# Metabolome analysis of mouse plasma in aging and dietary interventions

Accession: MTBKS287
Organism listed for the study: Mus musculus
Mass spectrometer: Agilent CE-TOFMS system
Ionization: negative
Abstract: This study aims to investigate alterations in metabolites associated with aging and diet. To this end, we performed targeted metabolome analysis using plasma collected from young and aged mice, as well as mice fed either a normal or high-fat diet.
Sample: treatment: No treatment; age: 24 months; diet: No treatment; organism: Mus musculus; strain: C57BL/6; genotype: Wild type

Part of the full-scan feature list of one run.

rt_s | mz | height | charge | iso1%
303 | 60.238 | 5.8e3 | - | -
304 | 682.023 | 1.7e3 | - | -
305 | 120.172 | 7.2e3 | - | -
305 | 60.396 | 4.5e3 | - | -
305 | 118.894 | 1.7e3 | - | -
305 | 121.978 | 1.3e3 | - | -
305 | 59.931 | 7.4e3 | - | -
305 | 118.565 | 1.8e3 | - | -
305 | 94.991 | 1.5e3 | - | -
305 | 121.855 | 1.4e3 | - | -
307 | 121.727 | 1.5e3 | - | -
307 | 61.783 | 1.4e3 | - | -
307 | 119.961 | 6.7e3 | - | -
307 | 60.582 | 3.6e3 | - | -
307 | 118.223 | 2.0e3 | - | -
307 | 118.185 | 2.0e3 | - | -
307 | 62.139 | 1.3e3 | - | -
308 | 60.500 | 4.2e3 | - | -
308 | 61.490 | 1.7e3 | - | -
309 | 60.609 | 3.7e3 | - | -
309 | 121.226 | 2.2e3 | - | -
309 | 121.406 | 1.8e3 | - | -
309 | 92.671 | 1.5e3 | - | -
309 | 60.260 | 5.7e3 | - | -
309 | 61.947 | 1.3e3 | - | -
310 | 60.455 | 4.2e3 | - | -
310 | 62.023 | 2.4e3 | - | -
310 | 92.537 | 1.9e3 | - | -
310 | 86.002 | 1.8e3 | - | -
311 | 58.766 | 4.3e3 | - | -
313 | 120.478 | 4.0e3 | - | -
313 | 61.783 | 1.4e3 | - | -
313 | 60.563 | 3.5e3 | - | -
313 | 60.858 | 2.7e3 | - | -
314 | 92.313 | 3.3e3 | - | -
314 | 92.336 | 3.1e3 | - | -
314 | 61.627 | 1.6e3 | - | -
315 | 120.555 | 3.6e3 | - | -
315 | 58.571 | 3.4e3 | - | -
315 | 60.917 | 2.6e3 | - | -
